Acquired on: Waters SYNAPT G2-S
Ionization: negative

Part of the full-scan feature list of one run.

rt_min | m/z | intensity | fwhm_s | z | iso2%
0.74 | 284.044 | 2.9e2 | 7 | - | -
0.74 | 292.959 | 2.7e2 | 11 | - | -
0.74 | 243.958 | 2.3e2 | 11 | - | -
0.77 | 254.034 | 1.1e3 | 6 | - | -
0.77 | 343.972 | 1.0e3 | 6 | - | -
0.77 | 235.043 | 8.3e2 | 9 | - | -
0.77 | 261.980 | 4.7e2 | 5 | - | -
0.77 | 158.045 | 4.7e2 | 7 | - | -
0.77 | 272.993 | 4.6e2 | 5 | - | -
0.77 | 226.021 | 2.9e2 | 7 | - | -
0.77 | 213.007 | 2.0e2 | 19 | - | -
0.79 | 169.061 | 1.4e3 | 3 | - | -
0.79 | 153.030 | 1.1e3 | 4 | - | -
0.79 | 157.014 | 5.4e2 | 6 | - | -
0.79 | 195.030 | 5.2e2 | 7 | - | -
0.79 | 1087.295 | 2.1e2 | 4 | - | -
0.80 | 359.024 | 1.5e3 | 5 | - | -
0.80 | 424.050 | 1.2e3 | 3 | - | -
0.80 | 351.098 | 1.1e3 | 3 | - | -
0.80 | 222.008 | 4.9e2 | 8 | - | -
0.82 | 427.011 | 1.6e3 | 8 | - | -
0.82 | 540.953 | 1.4e3 | 6 | - | -
0.82 | 332.953 | 1.2e3 | 4 | - | -
0.82 | 291.036 | 9.0e2 | 4 | - | -
0.82 | 430.920 | 7.9e2 | 3 | - | -
0.82 | 348.926 | 6.9e2 | 9 | - | -
0.82 | 556.928 | 5.1e2 | 11 | - | -
0.82 | 199.940 | 3.2e2 | 14 | - | -
0.82 | 265.050 | 2.8e2 | 7 | - | -
0.84 | 442.985 | 1.5e3 | 8 | - | -
0.84 | 613.023 | 1.2e3 | 9 | - | -
0.84 | 326.944 | 9.7e2 | 5 | - | -
0.84 | 257.984 | 9.1e2 | 5 | - | -
0.84 | 331.948 | 7.6e2 | 4 | - | -
0.84 | 301.973 | 7.3e2 | 9 | - | -
0.84 | 111.233 | 6.1e2 | 5 | - | -
0.84 | 191.394 | 4.9e2 | 9 | - | -
0.84 | 191.279 | 4.4e2 | 9 | - | -
0.84 | 111.238 | 3.5e2 | 8 | - | -
0.84 | 345.963 | 3.3e2 | 7 | - | -
0.84 | 235.046 | 3.1e2 | 7 | - | -
0.84 | 665.944 | 3.0e2 | 8 | - | -
0.84 | 458.962 | 2.5e2 | 10 | - | -
0.84 | 438.032 | 2.4e2 | 5 | - | -
0.84 | 571.886 | 2.0e2 | 9 | - | -
0.85 | 288.987 | 1.2e3 | 4 | - | -
0.85 | 103.040 | 7.0e2 | 6 | - | -
0.85 | 433.962 | 5.9e2 | 8 | - | -
0.85 | 111.249 | 5.7e2 | 5 | - | -
0.85 | 423.001 | 4.8e2 | 8 | - | -
0.85 | 191.334 | 4.6e2 | 9 | - | -
0.85 | 191.348 | 4.6e2 | 9 | - | -
0.85 | 283.963 | 4.6e2 | 4 | - | -
0.85 | 417.949 | 3.3e2 | 11 | - | -
0.85 | 191.306 | 2.8e2 | 5 | - | -
0.85 | 492.963 | 2.7e2 | 10 | - | -
0.87 | 191.383 | 7.7e2 | 4 | - | -
0.87 | 111.265 | 3.2e2 | 6 | - | -
0.89 | 124.040 | 1.0e3 | 6 | - | -
0.89 | 268.049 | 5.8e2 | 13 | - | -
0.89 | 184.956 | 4.1e2 | 7 | - | -
0.89 | 586.162 | 2.6e2 | 5 | - | -
0.89 | 191.288 | 2.2e2 | 7 | - | -
0.89 | 182.996 | 2.1e2 | 5 | - | -
0.89 | 191.494 | 1.7e2 | 8 | - | -
0.91 | 323.044 | 5.8e2 | 5 | - | -
0.91 | 293.937 | 4.2e2 | 6 | - | -
0.91 | 567.056 | 4.0e2 | 5 | - | -
0.91 | 111.225 | 3.9e2 | 5 | - | -
0.91 | 111.259 | 3.8e2 | 9 | - | -
0.91 | 489.075 | 3.3e2 | 6 | - | -
0.91 | 111.116 | 2.0e2 | 8 | - | -
0.92 | 257.114 | 7.5e2 | 8 | - | -
0.92 | 217.034 | 5.6e2 | 5 | - | -
0.92 | 194.013 | 4.0e2 | 6 | - | -
0.92 | 425.052 | 3.8e2 | 5 | - | -
0.92 | 199.025 | 3.4e2 | 10 | - | -
0.92 | 199.942 | 2.8e2 | 6 | - | -
0.92 | 140.964 | 2.3e2 | 9 | - | -
0.92 | 297.910 | 2.2e2 | 7 | - | -
0.92 | 389.004 | 2.0e2 | 7 | - | -
0.92 | 155.035 | 1.9e2 | 9 | - | -
0.92 | 387.037 | 1.7e2 | 7 | - | -
0.92 | 248.024 | 1.5e2 | 7 | - | -
0.95 | 518.962 | 1.1e3 | 6 | - | -
0.95 | 341.899 | 9.1e2 | 7 | - | -
0.95 | 332.951 | 8.3e2 | 6 | - | -
0.95 | 428.045 | 5.8e2 | 6 | - | -
0.95 | 177.040 | 5.3e2 | 6 | - | -
0.95 | 191.376 | 4.9e2 | 5 | - | -
0.95 | 363.881 | 3.5e2 | 11 | - | -
0.95 | 206.997 | 3.4e2 | 6 | - | -
0.95 | 151.886 | 3.0e2 | 5 | - | -
0.95 | 555.909 | 2.8e2 | 12 | - | -
0.95 | 111.176 | 2.7e2 | 9 | - | -
0.95 | 251.903 | 2.4e2 | 9 | - | -
0.95 | 551.162 | 1.9e2 | 5 | - | -
0.95 | 222.924 | 1.9e2 | 8 | - | -
0.95 | 379.854 | 1.4e2 | 8 | - | -
0.97 | 210.044 | 1.7e3 | 10 | - | -
